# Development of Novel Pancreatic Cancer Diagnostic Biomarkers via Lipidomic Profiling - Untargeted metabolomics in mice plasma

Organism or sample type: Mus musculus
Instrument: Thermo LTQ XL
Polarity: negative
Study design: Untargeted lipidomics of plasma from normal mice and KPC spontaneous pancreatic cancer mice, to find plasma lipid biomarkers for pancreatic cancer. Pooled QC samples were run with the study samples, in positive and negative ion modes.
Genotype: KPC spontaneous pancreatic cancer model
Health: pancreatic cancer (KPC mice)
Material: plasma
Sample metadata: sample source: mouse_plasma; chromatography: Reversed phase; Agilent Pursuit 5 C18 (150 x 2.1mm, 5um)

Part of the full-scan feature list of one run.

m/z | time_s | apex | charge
285.2 | 519 | 2.9e4 | -
299.3 | 519 | 2.9e4 | -
181.0 | 520 | 4.0e4 | -
243.2 | 520 | 3.2e4 | -
271.2 | 520 | 2.8e4 | -
249.0 | 521 | 5.2e4 | -
239.1 | 521 | 3.0e4 | -
313.3 | 521 | 2.5e4 | -
139.0 | 522 | 3.3e4 | -
187.1 | 525 | 4.0e4 | -
241.1 | 525 | 2.2e4 | -
127.0 | 529 | 2.1e4 | -
145.1 | 529 | 2.6e4 | -
199.0 | 536 | 2.9e4 | -
806.6 | 536 | 2.5e4 | -
219.0 | 536 | 2.3e4 | -
193.0 | 541 | 3.2e4 | -
173.0 | 542 | 3.2e5 | -
832.6 | 542 | 7.2e4 | 1
111.0 | 542 | 6.8e4 | -
175.0 | 542 | 3.8e4 | -
527.4 | 542 | 3.7e4 | -
160.9 | 542 | 3.4e4 | -
115.5 | 542 | 3.1e4 | -
103.0 | 542 | 3.1e4 | -
250.1 | 547 | 9.0e4 | -
855.7 | 547 | 4.0e4 | 1
638.6 | 547 | 3.5e4 | -
173.1 | 558 | 5.8e4 | -
327.3 | 558 | 2.9e4 | -
271.2 | 563 | 3.6e4 | -
103.0 | 563 | 2.5e4 | -
690.6 | 568 | 6.6e4 | 1
201.1 | 569 | 3.2e4 | -
138.0 | 571 | 2.5e4 | -
527.4 | 579 | 8.7e4 | -
684.6 | 579 | 7.7e4 | -
828.6 | 579 | 6.7e4 | -
115.5 | 579 | 4.8e4 | -
243.2 | 579 | 4.5e4 | -
187.1 | 579 | 4.4e4 | -
146.2 | 579 | 4.2e4 | -
77.4 | 579 | 3.4e4 | -
854.7 | 579 | 1.2e5 | 1
115.6 | 579 | 4.4e4 | -
710.6 | 580 | 4.6e4 | -
201.1 | 586 | 3.3e4 | -
271.2 | 586 | 4.4e4 | -
341.3 | 586 | 3.0e4 | -
139.0 | 592 | 7.4e4 | -
285.2 | 592 | 4.3e4 | -
229.2 | 592 | 4.8e4 | -
257.2 | 592 | 4.6e4 | -
299.3 | 592 | 4.6e4 | -
313.3 | 592 | 3.8e4 | -
571.5 | 593 | 1.5e5 | 1
327.3 | 593 | 3.2e4 | -
113.0 | 603 | 4.8e5 | -
249.0 | 603 | 2.1e5 | -
181.0 | 603 | 1.1e5 | -
155.0 | 603 | 6.1e4 | -
306.9 | 604 | 2.7e4 | -
316.9 | 605 | 1.1e5 | -
239.0 | 606 | 3.4e4 | -
103.0 | 607 | 4.6e4 | -
384.9 | 607 | 3.6e4 | -
157.0 | 611 | 5.8e4 | -
187.1 | 611 | 3.2e4 | -
327.3 | 611 | 3.0e4 | -
138.0 | 614 | 2.2e4 | -
103.0 | 619 | 1.6e4 | -
187.0 | 621 | 4.3e4 | -
831.7 | 621 | 2.2e4 | -
171.0 | 621 | 1.9e4 | -
857.7 | 623 | 1.1e5 | 1
146.3 | 623 | 2.9e4 | -
77.4 | 623 | 2.2e4 | -
93.6 | 623 | 2.1e4 | -
669.6 | 623 | 2.1e4 | -
842.7 | 625 | 2.5e4 | -
699.6 | 625 | 2.4e4 | -
698.6 | 627 | 5.6e4 | -
641.6 | 630 | 4.4e4 | -
327.3 | 634 | 2.5e4 | -
299.3 | 636 | 3.1e4 | -
313.3 | 636 | 2.6e4 | -
285.2 | 636 | 3.6e4 | -
243.2 | 636 | 3.4e4 | -
257.2 | 636 | 3.4e4 | -
271.2 | 636 | 3.1e4 | -
201.1 | 636 | 2.8e4 | -
115.6 | 638 | 3.7e4 | -
692.6 | 643 | 2.4e5 | 1
666.6 | 643 | 9.2e4 | 1
682.6 | 643 | 6.6e4 | -
201.1 | 662 | 2.1e4 | -
175.0 | 667 | 2.8e4 | -
306.9 | 667 | 4.1e4 | -
327.3 | 667 | 3.1e4 | -
856.7 | 683 | 2.9e4 | -
712.6 | 684 | 4.8e4 | -
243.2 | 685 | 3.4e4 | -
327.3 | 692 | 2.5e4 | -
299.3 | 693 | 3.6e4 | -
115.6 | 693 | 3.4e4 | -
313.3 | 693 | 3.2e4 | -
146.3 | 693 | 2.8e4 | -
271.2 | 694 | 3.3e4 | -
680.6 | 698 | 7.6e4 | 1
670.6 | 698 | 2.5e4 | -
599.5 | 704 | 2.8e5 | 1
115.6 | 704 | 2.7e4 | -
271.2 | 722 | 2.2e4 | -
257.2 | 723 | 2.5e4 | -
306.9 | 724 | 4.2e4 | -
175.0 | 724 | 3.7e4 | -
105.0 | 724 | 2.4e4 | -
138.0 | 732 | 2.4e4 | -
157.0 | 740 | 5.9e4 | -
127.0 | 740 | 3.0e4 | -
187.1 | 740 | 2.9e4 | -
115.6 | 741 | 3.1e4 | -
239.0 | 743 | 2.5e4 | -
187.0 | 745 | 3.5e4 | -
243.2 | 746 | 2.6e4 | -
669.6 | 756 | 2.7e4 | -
257.2 | 756 | 2.5e4 | -
271.2 | 756 | 2.3e4 | -
694.6 | 764 | 1.3e5 | 1
684.6 | 764 | 4.6e4 | -
115.6 | 764 | 3.2e4 | -
187.0 | 764 | 2.7e4 | -
175.0 | 764 | 2.3e4 | -
141.0 | 776 | 2.5e4 | -
115.6 | 786 | 2.1e4 | -
187.1 | 791 | 1.7e4 | -
187.0 | 801 | 1.9e4 | -
257.2 | 810 | 2.7e4 | -
313.3 | 810 | 2.5e4 | -
175.0 | 814 | 2.0e4 | -
175.0 | 825 | 2.1e4 | -
115.5 | 841 | 2.6e4 | -
187.0 | 841 | 1.9e4 | -
141.0 | 842 | 1.9e4 | -
627.6 | 852 | 1.1e5 | 1
285.2 | 854 | 3.0e4 | -
313.3 | 854 | 2.3e4 | -
243.2 | 863 | 2.3e4 | -
299.3 | 866 | 2.7e4 | -
452.9 | 867 | 2.6e4 | -
141.0 | 868 | 2.2e4 | -
187.0 | 878 | 1.8e4 | -
313.3 | 879 | 2.6e4 | -
115.5 | 886 | 2.6e4 | -
243.0 | 888 | 2.6e4 | -
173.1 | 888 | 2.5e4 | -
243.2 | 900 | 2.1e4 | -
452.9 | 907 | 2.0e4 | -
452.9 | 914 | 2.5e4 | -
313.3 | 918 | 2.3e4 | -
229.2 | 922 | 2.0e4 | -
243.1 | 927 | 2.0e4 | -
271.2 | 943 | 1.9e4 | -
271.2 | 951 | 2.3e4 | -
187.0 | 956 | 1.8e4 | -
229.2 | 957 | 2.2e4 | -
452.9 | 962 | 2.4e4 | -
138.0 | 968 | 1.9e4 | -
229.2 | 978 | 2.4e4 | -
243.0 | 978 | 2.4e4 | -
187.0 | 979 | 2.4e4 | -
452.9 | 979 | 2.4e4 | -
257.2 | 988 | 2.1e4 | -
105.0 | 994 | 2.1e4 | -
187.0 | 994 | 2.1e4 | -
257.2 | 996 | 2.2e4 | -
452.9 | 997 | 2.4e4 | -
285.2 | 998 | 2.3e4 | -
115.5 | 1005 | 2.4e4 | -
299.3 | 1006 | 2.2e4 | -
452.9 | 1016 | 2.7e4 | -
187.0 | 1017 | 1.9e4 | -
139.0 | 1024 | 1.2e5 | -
97.0 | 1027 | 3.4e4 | -
105.0 | 1027 | 2.6e4 | -
219.0 | 1036 | 3.1e4 | -
238.9 | 1049 | 8.9e4 | -
129.0 | 1052 | 1.1e5 | -
306.9 | 1052 | 6.9e4 | -
452.9 | 1053 | 9.4e4 | -
113.0 | 1053 | 1.8e6 | -
249.0 | 1053 | 1.0e6 | -
316.9 | 1053 | 6.3e5 | -
181.0 | 1053 | 5.4e5 | -
155.0 | 1053 | 3.3e5 | -
384.9 | 1053 | 2.6e5 | -
103.0 | 1056 | 7.4e4 | -
227.0 | 1058 | 2.2e5 | -
310.9 | 1058 | 1.8e5 | -
378.9 | 1058 | 1.3e5 | -
